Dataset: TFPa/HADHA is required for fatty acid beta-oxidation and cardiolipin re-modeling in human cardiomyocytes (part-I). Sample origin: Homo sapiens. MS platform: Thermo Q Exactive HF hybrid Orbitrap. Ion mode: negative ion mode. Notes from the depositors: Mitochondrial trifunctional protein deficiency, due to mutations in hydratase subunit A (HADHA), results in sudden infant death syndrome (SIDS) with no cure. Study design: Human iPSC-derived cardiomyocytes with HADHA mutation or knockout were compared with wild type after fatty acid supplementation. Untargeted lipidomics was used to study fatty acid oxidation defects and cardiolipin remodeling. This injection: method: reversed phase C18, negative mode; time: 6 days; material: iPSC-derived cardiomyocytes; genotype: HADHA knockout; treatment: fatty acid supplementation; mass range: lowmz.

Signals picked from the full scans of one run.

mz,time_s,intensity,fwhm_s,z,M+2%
116.9273,296,2.2e5,3,-,-
184.6272,296,2.1e5,2,-,-
204.3951,296,2.1e5,4,-,-
794.5343,296,1.8e5,4,1,-
311.1688,296,1.6e5,5,-,-
184.6322,296,1.3e5,2,-,-
826.5621,297,5.9e5,2,1,-
873.5876,297,2.9e5,3,-,-
799.5529,297,1.7e5,2,-,-
901.5830,297,1.7e5,2,-,-
473.2826,297,1.2e5,4,-,-
884.5656,297,1.2e5,2,-,-
819.5507,297,1.2e5,4,1,-
198.0587,297,1.5e5,6,-,-
892.6086,298,1.6e5,6,-,-
212.0191,299,8.4e5,6,-,-
141.0001,299,5.7e5,119,-,-
211.2279,299,2.5e5,4,-,-
212.9262,299,2.3e5,4,-,-
212.0933,299,2.8e5,19,-,-
253.2172,299,1.4e5,18,-,-
734.5143,300,1.4e5,4,-,-
187.3836,300,4.0e5,5,-,-
187.3889,300,2.1e5,5,-,-
187.6346,300,1.7e5,5,-,-
208.3537,300,1.6e5,7,-,-
215.8959,300,1.3e5,7,-,-
212.0154,301,7.3e5,9,-,-
239.0594,301,9.4e5,4,-,-
240.0587,301,1.5e5,2,-,-
159.0666,301,1.5e5,2,-,-
165.0400,302,7.6e5,4,-,-
849.4604,302,7.5e5,4,1,-
778.5611,302,2.2e5,5,-,-
191.1311,302,1.8e5,4,-,-
952.2358,302,1.3e5,2,-,-
570.4859,302,4.3e5,5,1,-
223.0279,302,2.9e5,3,-,-
297.0472,302,1.6e5,3,-,-
846.5279,302,1.5e5,3,-,-
255.0726,302,1.3e5,5,-,-
212.0651,303,8.5e5,19,-,-
543.4669,303,2.6e5,3,-,-
197.1364,303,1.7e5,10,-,-
403.3068,303,1.7e5,6,-,-
304.2421,303,1.4e5,5,-,-
867.5968,303,1.4e5,3,-,-
311.1689,304,1.7e5,4,-,-
212.0209,304,6.2e5,7,-,-
393.2847,304,1.7e5,5,-,-
521.3853,304,1.4e5,5,-,-
148.0506,304,1.2e5,10,-,-
810.5670,305,9.1e5,3,1,-
136.8905,305,6.9e5,6,-,-
777.5574,305,6.2e5,5,-,-
826.5587,305,5.3e5,5,1,-
830.5857,305,3.4e5,6,-,-
696.4981,305,2.3e5,3,-,-
393.2958,305,2.0e5,10,-,-
845.6038,305,1.8e5,4,-,-
910.5803,305,1.2e5,4,-,-
804.5765,306,3.6e5,4,1,-
212.0557,306,2.4e5,10,-,-
135.8936,306,2.3e5,5,-,-
836.5446,306,1.8e5,9,1,-
212.0970,306,1.7e5,18,-,-
158.9381,306,1.6e5,6,-,-
171.1381,306,1.4e5,4,-,-
864.5763,306,1.4e5,3,-,-
212.0489,306,1.3e5,7,-,-
212.9242,306,1.3e5,3,-,-
114.9350,306,3.2e5,5,-,-
786.5306,306,2.6e5,6,1,-
102.9307,306,1.3e5,3,-,-
159.9780,306,1.2e5,6,-,-
141.0001,307,5.5e5,4,-,-
394.2631,307,5.2e5,5,1,-
899.6033,307,2.7e5,4,1,-
873.5872,307,2.3e5,4,1,-
164.0456,307,2.0e5,11,-,-
156.9800,307,2.0e5,5,-,-
796.5518,307,1.7e5,3,-,-
160.9729,307,1.4e5,2,-,-
818.5479,307,1.4e5,4,-,-
367.2440,307,5.8e5,6,1,37
489.3951,307,3.3e5,5,1,-
208.3505,307,1.6e5,16,-,-
734.5143,307,1.5e5,4,1,-
212.0865,307,9.5e5,216,-,-
139.0059,307,4.0e5,5,-,-
116.9333,307,1.3e5,6,-,-
212.0184,308,8.4e5,20,-,-
836.5829,308,6.5e5,4,1,-
801.5650,308,3.8e5,2,-,-
109.0395,308,3.4e5,29,-,-
889.5829,308,3.2e5,14,1,-
673.4825,308,1.6e5,3,-,-
331.2675,308,1.3e5,7,-,-
269.2487,309,2.1e5,14,-,-
230.0488,309,2.1e5,13,-,-
121.0395,309,1.9e5,8,-,-
122.0348,309,1.9e5,10,-,-
178.0614,309,1.4e5,12,-,-
117.0446,309,1.3e5,3,-,-
344.1355,309,7.0e5,7,1,-
419.3202,309,3.8e5,19,1,-
130.0399,309,3.5e5,28,-,-
302.0886,309,3.4e5,6,-,-
582.5107,309,1.7e5,2,-,-
142.0400,309,1.6e5,8,-,-
568.4949,309,1.5e5,2,-,-
112.9844,309,1.4e5,6,-,-
854.5926,310,7.2e5,3,1,18
212.0141,310,3.1e5,2,-,-
157.0510,310,1.7e5,7,-,-
145.0508,310,1.6e5,5,-,-
212.9253,310,2.1e5,4,-,-
211.2289,310,2.1e5,4,-,-
171.0665,310,1.2e5,6,-,-
202.9868,310,1.2e5,8,-,-
212.0651,311,7.2e5,8,-,-
135.0347,311,1.7e5,17,-,-
812.5830,311,9.6e5,4,1,-
786.5660,311,4.1e5,3,1,-
120.0555,311,3.6e5,18,-,-
142.0192,311,2.7e5,22,-,-
139.0058,311,2.0e5,2,-,-
776.5835,311,1.6e5,3,-,-
215.8958,311,1.4e5,3,-,-
132.0192,312,4.8e5,184,-,-
672.4984,312,3.2e5,3,-,-
288.0308,312,1.8e5,9,-,-
107.0239,312,1.7e5,13,-,-
272.0962,312,1.5e5,6,-,-
508.3501,312,1.3e5,2,-,-
791.5062,312,1.3e5,2,-,-
822.4401,313,7.6e5,5,1,20
804.5167,313,5.1e5,4,1,-
394.2630,313,3.8e5,4,-,-
212.0522,313,1.5e5,8,-,-
208.3531,313,1.5e5,6,-,-
294.1796,313,1.4e5,3,-,-
212.1290,314,7.3e5,3,-,-
180.6335,314,6.5e5,4,-,-
180.8792,314,5.4e5,4,-,-
180.8843,314,3.1e5,4,-,-
790.5027,314,2.5e5,3,-,-
838.5997,314,2.4e5,4,1,-
907.5659,314,2.3e5,2,1,-
473.2825,314,1.5e5,5,-,-
159.9779,314,1.3e5,8,-,-
746.8339,314,1.2e5,2,-,-
785.5101,314,3.1e5,4,-,-
1054.7885,314,1.7e5,3,1,-
723.1647,314,1.6e5,3,-,-
772.5523,315,6.7e5,5,1,-
115.9195,315,6.0e5,9,-,-
116.9273,315,3.4e5,8,-,-
581.5266,315,3.4e5,4,-,-
339.2001,315,1.4e5,7,-,-
159.9746,315,4.0e5,8,-,-
715.5765,315,2.1e5,5,1,-
304.2432,315,2.0e5,6,-,-
156.9800,315,2.0e5,4,-,-
567.5108,316,2.0e5,3,-,-
211.2276,316,1.6e5,6,-,-
802.5984,317,4.8e5,4,1,-
828.5763,317,4.5e5,4,1,-
830.5330,317,3.1e5,3,1,-
854.5919,317,3.0e5,3,1,-
748.1578,317,2.9e5,5,1,-
212.9281,317,1.6e5,3,-,-
187.1323,317,9.1e5,5,-,-
848.4542,317,7.6e5,2,1,24
187.1377,317,5.1e5,5,2,-
187.3831,317,4.4e5,5,-,-
101.9325,317,4.1e5,7,-,-
139.0059,317,4.0e5,6,-,-
325.1843,317,3.1e5,12,-,-
811.5266,317,3.1e5,4,-,-
752.5424,317,3.0e5,3,-,-
763.5496,317,2.5e5,2,-,-
187.3884,317,2.3e5,4,-,-
816.5686,317,2.2e5,2,-,-
748.9194,317,1.9e5,5,-,-
311.1687,317,1.8e5,4,-,-
1080.8056,317,1.7e5,3,-,-
933.5806,317,1.6e5,3,-,-
212.0148,318,5.1e5,3,-,-
212.1327,318,9.1e5,6,1,-
572.4324,319,1.3e5,3,-,-
258.2519,319,1.2e5,3,-,-
198.1442,319,2.3e5,4,-,-
874.5798,319,2.2e5,3,-,-
718.5409,319,1.7e5,3,1,-
198.1498,319,1.5e5,4,-,-
866.5935,319,1.2e5,7,-,-
381.3738,320,9.5e5,4,1,-
860.5649,320,1.3e5,3,-,-
519.4057,320,8.3e5,3,1,-
